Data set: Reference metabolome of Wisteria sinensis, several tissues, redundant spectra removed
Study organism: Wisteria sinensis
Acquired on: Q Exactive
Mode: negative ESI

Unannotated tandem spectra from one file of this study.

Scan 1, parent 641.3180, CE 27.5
<pre>
371.149 [4]
349.238 [4]
336.225 [10]
335.222 [100]
305.088 [4]
285.042 [4]
225.076 [5]
205.050 [3]
195.065 [4]
193.050 [4]
190.026 [3]
175.039 [5]
165.018 [5]
137.024 [5]
134.036 [4]
125.023 [26]
123.044 [4]
113.023 [7]
109.028 [4]
101.023 [11]
99.044 [21]
96.959 [3]
87.007 [3]
85.028 [7]
80.964 [5]
71.012 [12]
59.012 [73]
57.033 [20]
</pre>

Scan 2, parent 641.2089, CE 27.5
<pre>
641.206 [83]
623.197 [8]
479.118 [15]
444.126 [12]
371.084 [35]
343.118 [9]
303.094 [66]
267.072 [12]
249.061 [20]
195.066 [25]
191.055 [7]
165.055 [33]
151.039 [9]
150.031 [39]
149.023 [10]
141.041 [100]
140.033 [8]
136.052 [8]
125.023 [45]
113.023 [20]
99.019 [10]
99.008 [10]
87.007 [8]
85.028 [19]
75.007 [15]
72.992 [7]
71.012 [19]
59.012 [17]
</pre>

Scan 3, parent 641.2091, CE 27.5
<pre>
641.209 [100]
623.203 [6]
444.125 [9]
343.118 [25]
311.092 [7]
303.094 [8]
267.072 [12]
249.061 [24]
195.065 [21]
191.055 [7]
165.055 [19]
151.039 [8]
150.031 [33]
149.023 [12]
141.041 [13]
136.052 [12]
135.044 [6]
125.023 [5]
121.028 [6]
113.023 [22]
99.008 [14]
89.023 [6]
87.008 [11]
85.028 [20]
75.007 [20]
72.992 [9]
71.012 [23]
59.013 [21]
</pre>

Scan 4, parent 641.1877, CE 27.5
<pre>
641.185 [24]
338.096 [5]
337.093 [61]
303.087 [24]
297.077 [11]
285.040 [11]
193.050 [69]
191.034 [8]
178.026 [6]
176.043 [5]
175.039 [100]
161.022 [6]
160.016 [80]
151.039 [5]
150.031 [6]
149.060 [7]
137.023 [32]
134.036 [48]
133.029 [10]
132.021 [15]
125.023 [8]
109.028 [10]
108.020 [5]
88.987 [8]
85.028 [5]
83.013 [5]
71.013 [8]
59.013 [11]
</pre>

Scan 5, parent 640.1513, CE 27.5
<pre>
577.156 [8]
270.049 [6]
269.045 [55]
61.987 [100]
59.013 [2]
</pre>

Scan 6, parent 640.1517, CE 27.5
<pre>
577.156 [9]
389.254 [5]
269.045 [17]
268.038 [3]
209.081 [2]
113.023 [2]
85.028 [2]
75.007 [2]
71.013 [3]
61.987 [100]
59.012 [5]
</pre>

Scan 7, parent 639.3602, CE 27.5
<pre>
639.360 [100]
376.279 [9]
375.275 [95]
357.265 [6]
329.234 [2]
301.035 [4]
285.040 [3]
263.076 [4]
190.027 [2]
185.117 [3]
171.102 [7]
169.123 [11]
165.040 [5]
152.011 [2]
137.023 [3]
113.023 [10]
111.008 [3]
101.023 [3]
95.013 [3]
89.023 [3]
87.007 [5]
85.028 [12]
71.013 [11]
69.033 [2]
67.018 [2]
61.987 [10]
59.012 [9]
57.033 [6]
</pre>

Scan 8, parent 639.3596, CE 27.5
<pre>
639.360 [100]
376.278 [7]
375.275 [86]
357.265 [5]
285.040 [11]
271.061 [10]
263.077 [6]
223.061 [7]
205.050 [7]
190.026 [7]
153.018 [9]
149.023 [8]
137.023 [4]
135.044 [19]
116.927 [4]
113.023 [14]
101.023 [5]
96.959 [5]
95.013 [4]
93.033 [4]
89.023 [7]
87.007 [6]
85.028 [17]
75.007 [6]
73.028 [4]
71.012 [18]
59.012 [22]
57.033 [5]
</pre>

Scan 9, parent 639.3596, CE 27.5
<pre>
639.360 [100]
376.278 [7]
375.275 [86]
357.265 [5]
285.040 [11]
271.061 [10]
263.077 [6]
223.061 [7]
205.050 [7]
190.026 [7]
153.018 [9]
149.023 [8]
137.023 [4]
135.044 [19]
116.927 [4]
113.023 [14]
101.023 [5]
96.959 [5]
95.013 [4]
93.033 [4]
89.023 [7]
87.007 [6]
85.028 [17]
75.007 [6]
73.028 [4]
71.012 [18]
59.012 [22]
57.033 [5]
</pre>

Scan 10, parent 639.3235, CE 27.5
<pre>
639.324 [100]
577.156 [15]
477.201 [5]
451.183 [3]
390.258 [3]
389.254 [35]
371.242 [4]
269.045 [16]
268.038 [3]
249.062 [9]
201.112 [4]
183.138 [3]
171.102 [5]
151.003 [3]
125.023 [6]
113.023 [13]
99.007 [7]
95.012 [4]
89.023 [4]
87.008 [6]
85.028 [14]
75.007 [12]
73.028 [4]
72.992 [6]
71.012 [13]
61.987 [93]
59.012 [13]
57.033 [3]
</pre>

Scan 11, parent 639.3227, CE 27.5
<pre>
639.323 [100]
577.156 [9]
477.196 [5]
390.258 [5]
389.254 [33]
371.245 [5]
285.040 [3]
269.045 [15]
249.061 [9]
231.067 [6]
201.113 [5]
183.139 [3]
171.101 [5]
151.003 [5]
125.023 [9]
113.023 [12]
101.023 [3]
99.008 [9]
95.012 [3]
89.023 [5]
88.987 [4]
87.007 [7]
85.028 [14]
75.007 [11]
73.028 [3]
72.992 [5]
61.987 [74]
59.012 [13]
</pre>

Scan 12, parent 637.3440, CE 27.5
<pre>
637.346 [100]
432.102 [4]
431.098 [22]
414.091 [5]
413.087 [32]
374.263 [7]
373.259 [75]
311.056 [13]
294.049 [7]
293.045 [61]
283.061 [8]
263.077 [6]
223.061 [10]
195.138 [5]
190.027 [4]
175.003 [7]
173.023 [4]
171.102 [9]
164.047 [10]
149.023 [17]
121.029 [4]
117.033 [5]
113.023 [10]
89.023 [3]
85.028 [11]
71.012 [9]
59.012 [9]
57.033 [4]
</pre>

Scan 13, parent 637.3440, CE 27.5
<pre>
637.346 [100]
432.102 [4]
431.098 [22]
414.091 [5]
413.087 [32]
374.263 [7]
373.259 [75]
311.056 [13]
294.049 [7]
293.045 [61]
283.061 [8]
263.077 [6]
223.061 [10]
195.138 [5]
190.027 [4]
175.003 [7]
173.023 [4]
171.102 [9]
164.047 [10]
149.023 [17]
121.029 [4]
117.033 [5]
113.023 [10]
89.023 [3]
85.028 [11]
71.012 [9]
59.012 [9]
57.033 [4]
</pre>

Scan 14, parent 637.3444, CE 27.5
<pre>
637.350 [100]
431.098 [14]
413.088 [26]
374.264 [6]
373.259 [78]
311.056 [8]
293.046 [43]
283.061 [7]
263.078 [5]
223.061 [10]
205.050 [5]
195.138 [12]
190.026 [7]
175.003 [8]
171.102 [8]
164.047 [8]
149.024 [13]
137.024 [5]
117.033 [4]
116.927 [5]
113.023 [12]
101.023 [5]
89.023 [6]
87.007 [4]
85.028 [11]
71.013 [14]
59.013 [16]
57.033 [4]
</pre>

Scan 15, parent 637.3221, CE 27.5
<pre>
637.323 [59]
387.203 [9]
267.123 [9]
249.113 [21]
243.066 [10]
209.118 [45]
207.102 [4]
205.123 [15]
193.086 [15]
189.091 [13]
187.112 [28]
178.063 [6]
163.039 [6]
161.133 [10]
161.096 [19]
137.023 [6]
135.044 [7]
113.023 [7]
107.049 [11]
101.023 [12]
97.065 [5]
89.023 [8]
87.007 [7]
85.028 [7]
72.992 [4]
71.012 [13]
59.012 [100]
57.033 [5]
</pre>

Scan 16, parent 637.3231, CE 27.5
<pre>
637.323 [24]
620.315 [16]
619.312 [100]
419.242 [5]
401.233 [18]
383.223 [15]
373.237 [4]
339.232 [3]
235.082 [4]
231.139 [15]
213.128 [7]
209.118 [12]
187.148 [4]
185.117 [4]
171.102 [7]
145.049 [3]
125.096 [11]
115.054 [3]
113.023 [6]
101.023 [9]
97.065 [3]
89.023 [6]
87.008 [6]
85.028 [5]
73.028 [3]
71.012 [14]
65.038 [3]
59.012 [15]
</pre>

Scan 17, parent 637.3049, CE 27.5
<pre>
619.313 [20]
461.201 [17]
419.241 [13]
401.233 [31]
383.223 [15]
339.232 [7]
253.092 [24]
247.135 [5]
235.082 [7]
225.113 [53]
209.118 [6]
208.105 [6]
207.102 [100]
201.113 [8]
181.122 [6]
171.102 [17]
163.112 [21]
161.045 [6]
135.080 [6]
125.096 [6]
113.024 [10]
109.065 [34]
101.023 [15]
97.028 [8]
89.023 [12]
85.028 [7]
71.013 [81]
59.013 [50]
</pre>

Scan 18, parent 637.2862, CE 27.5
<pre>
637.284 [83]
401.232 [7]
269.044 [5]
223.060 [31]
209.118 [32]
206.053 [5]
205.050 [90]
193.086 [6]
191.031 [5]
190.026 [100]
179.069 [4]
178.063 [5]
175.003 [41]
164.047 [18]
163.039 [14]
149.023 [15]
147.007 [5]
135.044 [5]
121.028 [4]
119.013 [7]
113.023 [6]
101.023 [8]
89.023 [5]
85.028 [5]
73.028 [4]
71.012 [13]
61.987 [4]
59.012 [25]
</pre>

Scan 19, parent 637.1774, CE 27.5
<pre>
637.176 [100]
227.128 [22]
223.061 [17]
205.050 [23]
191.033 [13]
190.026 [30]
183.138 [15]
176.010 [9]
175.003 [12]
165.127 [6]
164.047 [22]
153.018 [23]
152.010 [79]
149.023 [32]
137.023 [6]
133.049 [18]
125.023 [6]
121.028 [5]
113.023 [8]
109.029 [17]
108.020 [57]
101.023 [6]
93.033 [5]
89.023 [13]
87.008 [5]
85.028 [7]
71.012 [13]
59.012 [14]
</pre>

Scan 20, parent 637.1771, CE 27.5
<pre>
637.177 [100]
521.130 [5]
389.255 [8]
329.067 [5]
223.061 [22]
205.050 [24]
191.055 [6]
191.034 [15]
190.026 [33]
176.010 [10]
175.003 [12]
164.047 [25]
153.018 [28]
152.011 [89]
149.023 [32]
137.023 [6]
133.050 [10]
125.023 [7]
121.028 [6]
113.023 [6]
109.029 [20]
108.021 [68]
98.955 [13]
96.959 [20]
89.023 [10]
85.028 [9]
71.012 [11]
59.013 [9]
</pre>

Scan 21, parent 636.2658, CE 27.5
<pre>
207.085 [4]
206.081 [100]
191.056 [3]
164.071 [47]
147.044 [17]
93.033 [2]
91.054 [2]
72.008 [2]
70.028 [4]
59.012 [3]
58.028 [9]
</pre>

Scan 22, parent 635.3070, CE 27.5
<pre>
635.309 [100]
267.124 [17]
249.113 [39]
223.061 [17]
207.102 [9]
205.123 [36]
205.050 [27]
203.108 [6]
193.051 [7]
190.026 [30]
189.091 [21]
187.112 [38]
175.003 [12]
164.047 [11]
161.133 [15]
161.096 [31]
153.091 [8]
149.023 [10]
135.044 [10]
113.024 [10]
107.049 [21]
101.023 [7]
97.065 [8]
87.007 [11]
85.028 [12]
71.013 [22]
59.012 [56]
57.033 [7]
</pre>

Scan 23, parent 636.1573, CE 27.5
<pre>
636.158 [100]
618.150 [13]
546.125 [16]
516.118 [24]
426.085 [10]
384.073 [8]
373.054 [8]
353.066 [9]
343.044 [10]
235.025 [8]
209.045 [8]
207.029 [8]
205.013 [8]
195.065 [9]
191.055 [19]
179.034 [14]
165.019 [8]
163.039 [10]
153.018 [11]
149.024 [10]
147.044 [9]
137.023 [9]
135.044 [11]
125.024 [12]
113.023 [8]
109.028 [8]
96.959 [8]
59.012 [16]
</pre>

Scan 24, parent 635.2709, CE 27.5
<pre>
635.269 [51]
267.123 [3]
247.061 [4]
224.064 [5]
223.132 [4]
223.061 [100]
206.054 [6]
205.050 [92]
191.031 [5]
190.026 [90]
179.070 [6]
175.003 [36]
164.047 [44]
163.039 [3]
149.023 [50]
147.044 [3]
147.008 [4]
135.044 [3]
134.037 [3]
121.028 [9]
119.013 [5]
113.023 [4]
101.023 [4]
96.959 [14]
89.023 [4]
85.028 [4]
71.012 [10]
59.012 [18]
</pre>

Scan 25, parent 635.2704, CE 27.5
<pre>
635.270 [65]
285.041 [3]
224.064 [4]
223.061 [92]
206.053 [5]
205.050 [100]
191.030 [5]
190.026 [100]
179.071 [7]
175.003 [39]
164.047 [45]
163.039 [3]
161.023 [3]
149.023 [52]
147.044 [3]
147.008 [5]
137.024 [4]
135.044 [3]
134.036 [3]
121.028 [9]
119.013 [7]
113.023 [3]
101.023 [4]
93.033 [3]
89.023 [4]
85.028 [3]
71.013 [7]
59.012 [15]
</pre>

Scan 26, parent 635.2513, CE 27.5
<pre>
635.252 [100]
576.237 [11]
575.229 [16]
549.215 [7]
505.224 [7]
501.193 [2]
490.201 [8]
489.194 [10]
488.185 [9]
487.180 [3]
475.173 [4]
474.169 [12]
473.205 [5]
459.186 [2]
458.176 [3]
430.139 [3]
419.186 [4]
399.142 [5]
391.228 [3]
349.983 [2]
255.232 [9]
206.937 [2]
194.834 [2]
171.102 [6]
152.995 [8]
78.958 [15]
74.921 [2]
70.930 [2]
</pre>

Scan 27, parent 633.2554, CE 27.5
<pre>
633.254 [49]
573.233 [3]
224.064 [4]
223.061 [90]
206.053 [5]
205.123 [2]
205.050 [88]
191.030 [5]
190.026 [100]
179.071 [6]
175.003 [42]
165.019 [2]
164.047 [36]
163.039 [3]
153.091 [2]
149.023 [36]
147.044 [2]
147.008 [5]
135.044 [2]
121.028 [6]
119.013 [7]
96.959 [2]
91.017 [2]
73.028 [2]
71.013 [5]
59.012 [10]
</pre>

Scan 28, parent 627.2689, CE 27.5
<pre>
351.060 [4]
293.212 [3]
291.039 [2]
211.134 [3]
197.118 [4]
96.959 [100]
79.956 [3]
78.958 [5]
</pre>

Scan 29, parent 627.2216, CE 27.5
<pre>
592.248 [11]
591.245 [80]
385.114 [16]
285.039 [8]
265.071 [9]
247.061 [33]
223.061 [41]
206.055 [5]
205.050 [92]
191.032 [6]
190.026 [100]
179.070 [6]
175.003 [36]
164.047 [39]
163.039 [7]
149.023 [30]
137.023 [6]
135.044 [5]
134.036 [5]
113.023 [8]
101.023 [7]
96.959 [6]
93.033 [6]
89.023 [7]
85.028 [7]
71.012 [16]
61.987 [7]
59.012 [21]
</pre>

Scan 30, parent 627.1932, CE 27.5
<pre>
627.193 [6]
491.160 [2]
406.123 [7]
405.119 [76]
298.065 [4]
297.061 [71]
243.066 [10]
225.076 [4]
195.066 [4]
191.056 [3]
180.042 [4]
177.019 [3]
175.039 [3]
165.018 [7]
154.022 [4]
153.018 [100]
137.023 [4]
136.011 [3]
135.008 [96]
121.028 [2]
111.007 [3]
109.028 [30]
108.021 [4]
91.018 [30]
71.012 [2]
59.013 [37]
</pre>

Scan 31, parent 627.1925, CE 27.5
<pre>
627.193 [37]
609.179 [9]
491.156 [11]
406.121 [7]
405.119 [60]
337.093 [23]
297.061 [44]
243.066 [9]
225.076 [25]
210.052 [8]
195.066 [44]
194.058 [6]
191.056 [7]
181.049 [6]
180.042 [38]
179.034 [17]
175.039 [6]
165.018 [51]
153.018 [100]
137.023 [10]
135.008 [87]
111.008 [7]
109.028 [34]
91.018 [22]
87.008 [17]
85.028 [10]
71.012 [9]
59.013 [27]
</pre>

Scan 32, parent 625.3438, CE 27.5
<pre>
625.344 [100]
521.333 [3]
376.278 [6]
375.275 [58]
357.264 [4]
329.232 [4]
249.061 [11]
191.055 [2]
183.138 [3]
175.024 [2]
149.023 [2]
125.023 [2]
113.023 [16]
109.029 [2]
101.023 [2]
99.007 [8]
96.959 [3]
95.013 [3]
93.034 [2]
89.023 [3]
87.007 [5]
85.028 [16]
75.007 [14]
73.028 [2]
72.992 [5]
71.012 [13]
59.012 [14]
57.033 [6]
</pre>

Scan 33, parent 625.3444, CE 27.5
<pre>
625.344 [100]
607.339 [1]
376.278 [6]
375.275 [53]
357.264 [3]
329.233 [1]
249.061 [9]
185.117 [1]
175.025 [1]
171.102 [5]
169.122 [6]
129.018 [1]
123.081 [1]
117.018 [2]
115.002 [1]
113.023 [14]
103.002 [1]
99.008 [7]
95.013 [3]
89.023 [3]
87.007 [4]
85.028 [13]
75.007 [11]
73.028 [1]
72.992 [4]
71.013 [11]
59.012 [10]
57.033 [4]
</pre>

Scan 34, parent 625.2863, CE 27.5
<pre>
625.286 [95]
327.217 [5]
297.061 [3]
287.055 [4]
285.041 [3]
229.144 [4]
211.133 [6]
209.118 [3]
175.039 [3]
171.102 [5]
153.019 [8]
152.011 [100]
151.003 [7]
137.024 [3]
135.044 [7]
134.037 [3]
125.023 [5]
121.028 [2]
113.023 [4]
109.029 [15]
108.020 [74]
101.023 [3]
85.028 [9]
73.028 [3]
71.012 [7]
69.033 [4]
61.987 [2]
59.012 [11]
</pre>

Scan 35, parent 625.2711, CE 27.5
<pre>
415.145 [18]
397.135 [29]
317.031 [4]
273.040 [2]
235.082 [4]
227.128 [20]
210.121 [6]
209.118 [100]
191.055 [3]
179.056 [3]
165.128 [3]
163.112 [4]
161.044 [3]
153.018 [6]
151.003 [4]
125.023 [8]
119.034 [5]
113.023 [7]
109.028 [5]
101.023 [14]
89.023 [15]
87.007 [4]
85.028 [5]
83.049 [6]
83.013 [2]
73.028 [3]
71.013 [15]
59.013 [18]
</pre>

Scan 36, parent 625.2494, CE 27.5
<pre>
193.086 [12]
178.063 [6]
163.039 [5]
152.995 [3]
78.958 [3]
59.012 [100]
</pre>

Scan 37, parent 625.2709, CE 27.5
<pre>
625.267 [100]
415.146 [5]
397.136 [6]
375.276 [4]
249.061 [2]
227.128 [11]
185.117 [2]
184.142 [4]
183.138 [70]
165.128 [9]
161.044 [2]
125.023 [4]
119.034 [3]
113.023 [8]
111.080 [2]
101.023 [11]
99.007 [3]
97.028 [2]
95.012 [2]
89.023 [14]
87.007 [4]
85.028 [6]
83.012 [2]
75.007 [2]
73.028 [3]
71.012 [17]
59.012 [26]
57.033 [2]
</pre>

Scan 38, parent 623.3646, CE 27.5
<pre>
623.365 [88]
415.145 [2]
360.283 [7]
359.280 [100]
341.269 [2]
313.238 [9]
285.040 [4]
263.077 [6]
225.113 [6]
207.102 [7]
205.050 [3]
190.026 [2]
177.018 [2]
137.023 [2]
124.015 [2]
113.023 [8]
111.007 [2]
109.064 [2]
101.023 [3]
95.013 [3]
89.023 [4]
87.007 [3]
85.028 [11]
78.957 [2]
71.012 [9]
61.987 [2]
59.012 [10]
57.033 [4]
</pre>

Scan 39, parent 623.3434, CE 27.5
<pre>
623.344 [100]
406.268 [7]
405.264 [54]
388.257 [9]
387.254 [76]
369.243 [19]
359.259 [13]
343.264 [9]
341.248 [6]
325.254 [9]
315.270 [4]
235.082 [17]
161.045 [6]
145.050 [6]
137.096 [4]
113.023 [12]
111.081 [4]
109.065 [4]
101.023 [19]
89.023 [15]
87.008 [11]
85.028 [9]
83.049 [4]
83.013 [5]
73.028 [6]
71.013 [29]
59.013 [26]
57.033 [4]
</pre>

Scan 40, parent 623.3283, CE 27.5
<pre>
623.328 [100]
605.320 [1]
374.263 [6]
373.259 [49]
355.249 [2]
249.061 [11]
185.117 [2]
171.102 [8]
155.107 [2]
129.018 [1]
127.112 [2]
125.096 [2]
117.018 [2]
115.003 [2]
113.023 [14]
99.008 [9]
95.012 [4]
89.023 [3]
87.008 [6]
85.028 [17]
75.007 [15]
73.028 [3]
72.992 [5]
71.012 [15]
69.033 [2]
68.997 [2]
59.013 [13]
57.033 [4]
</pre>

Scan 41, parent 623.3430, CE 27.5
<pre>
623.343 [100]
406.268 [6]
405.264 [55]
388.257 [8]
387.254 [66]
369.243 [19]
359.259 [14]
351.233 [5]
343.264 [10]
341.248 [6]
325.253 [8]
315.269 [5]
275.166 [4]
239.165 [4]
235.082 [17]
161.045 [6]
145.049 [6]
113.023 [12]
109.065 [4]
101.023 [17]
89.023 [11]
87.007 [10]
85.028 [8]
83.013 [4]
73.028 [7]
71.012 [27]
59.012 [24]
57.033 [3]
</pre>

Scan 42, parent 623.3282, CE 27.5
<pre>
623.328 [100]
519.317 [4]
374.263 [5]
373.259 [41]
343.248 [6]
249.061 [9]
243.160 [6]
223.060 [4]
193.050 [7]
190.027 [5]
175.039 [5]
160.016 [4]
153.019 [4]
134.036 [5]
113.023 [16]
109.028 [6]
101.023 [4]
99.008 [7]
95.013 [4]
89.023 [6]
87.007 [5]
85.028 [17]
75.007 [14]
73.028 [4]
72.992 [5]
71.012 [17]
59.012 [21]
57.033 [4]
</pre>

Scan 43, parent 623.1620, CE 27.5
<pre>
472.117 [11]
471.114 [100]
373.259 [4]
287.093 [4]
223.060 [5]
209.082 [7]
205.050 [7]
175.039 [3]
163.039 [4]
153.018 [23]
149.023 [5]
137.023 [8]
135.044 [4]
135.008 [30]
125.023 [4]
121.028 [3]
113.023 [9]
109.028 [62]
108.021 [4]
101.023 [5]
99.008 [3]
91.018 [16]
87.008 [3]
85.028 [5]
73.028 [5]
71.013 [7]
65.038 [4]
59.013 [27]
</pre>

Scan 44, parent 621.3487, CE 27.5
<pre>
621.355 [77]
358.268 [11]
357.264 [100]
327.254 [7]
311.222 [7]
263.077 [7]
253.181 [4]
227.165 [5]
223.061 [7]
205.050 [14]
190.026 [15]
183.138 [4]
175.003 [5]
164.047 [5]
149.024 [5]
113.023 [14]
111.008 [4]
101.023 [5]
99.008 [4]
89.023 [6]
87.008 [5]
85.028 [16]
75.008 [4]
71.013 [15]
68.997 [4]
61.987 [4]
59.013 [19]
57.033 [4]
</pre>

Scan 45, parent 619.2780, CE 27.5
<pre>
619.275 [45]
224.064 [5]
223.061 [100]
210.121 [2]
209.118 [5]
206.053 [4]
205.050 [76]
191.030 [5]
190.026 [90]
179.070 [5]
175.003 [39]
172.105 [2]
171.102 [6]
165.019 [3]
164.047 [41]
163.039 [3]
149.023 [50]
147.044 [3]
147.008 [5]
135.044 [2]
134.037 [2]
121.028 [8]
119.013 [7]
101.023 [2]
93.033 [2]
85.028 [2]
71.013 [4]
59.012 [11]
</pre>

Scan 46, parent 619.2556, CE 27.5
<pre>
619.256 [59]
587.227 [6]
534.223 [14]
533.219 [80]
532.212 [6]
519.200 [7]
518.195 [41]
503.171 [3]
474.205 [7]
473.199 [16]
460.186 [14]
459.182 [100]
431.184 [2]
430.181 [3]
417.167 [2]
416.164 [17]
415.155 [3]
401.139 [3]
255.233 [3]
152.995 [3]
78.958 [5]
70.900 [3]
</pre>

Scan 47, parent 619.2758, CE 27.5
<pre>
619.275 [50]
269.046 [9]
224.064 [4]
223.061 [100]
206.054 [3]
205.050 [81]
191.031 [5]
190.027 [91]
179.070 [5]
176.008 [2]
175.003 [40]
165.018 [2]
164.047 [46]
163.040 [3]
149.024 [54]
147.044 [4]
147.008 [5]
135.044 [2]
134.037 [2]
121.028 [10]
119.013 [7]
113.023 [2]
91.018 [2]
71.012 [4]
59.013 [10]
</pre>

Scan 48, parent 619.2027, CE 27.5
<pre>
269.045 [2]
194.053 [4]
193.050 [100]
175.039 [13]
160.016 [9]
149.060 [7]
135.040 [2]
134.036 [80]
132.021 [3]
117.033 [5]
113.023 [2]
101.023 [2]
85.028 [3]
71.012 [4]
59.012 [8]
</pre>

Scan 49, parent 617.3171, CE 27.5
<pre>
253.092 [8]
235.082 [3]
227.128 [13]
223.061 [5]
210.121 [6]
209.118 [88]
205.050 [6]
190.026 [5]
175.003 [2]
172.105 [5]
171.102 [100]
165.128 [2]
164.047 [2]
163.112 [3]
149.024 [3]
127.112 [2]
113.023 [2]
101.023 [4]
89.023 [3]
83.049 [4]
71.012 [4]
59.012 [7]
</pre>

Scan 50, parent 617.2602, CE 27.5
<pre>
617.259 [19]
427.124 [4]
265.071 [6]
247.061 [15]
227.129 [3]
224.064 [5]
223.061 [100]
209.117 [8]
206.053 [4]
205.050 [68]
191.031 [5]
190.026 [83]
179.071 [4]
175.003 [38]
171.102 [12]
165.018 [2]
164.047 [44]
163.039 [3]
149.023 [50]
147.044 [4]
147.008 [4]
135.044 [3]
121.028 [8]
119.013 [6]
113.023 [3]
91.017 [2]
71.013 [5]
59.013 [8]
</pre>

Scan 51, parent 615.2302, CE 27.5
<pre>
615.230 [5]
579.169 [12]
577.156 [13]
271.061 [5]
270.048 [4]
269.045 [26]
268.037 [5]
224.064 [6]
223.061 [100]
208.038 [2]
205.050 [11]
190.026 [8]
179.071 [4]
175.003 [4]
164.047 [46]
151.003 [7]
149.023 [54]
147.044 [4]
121.028 [7]
119.049 [4]
113.023 [4]
99.008 [6]
96.959 [4]
93.033 [2]
89.023 [3]
85.028 [2]
71.013 [4]
59.013 [5]
</pre>
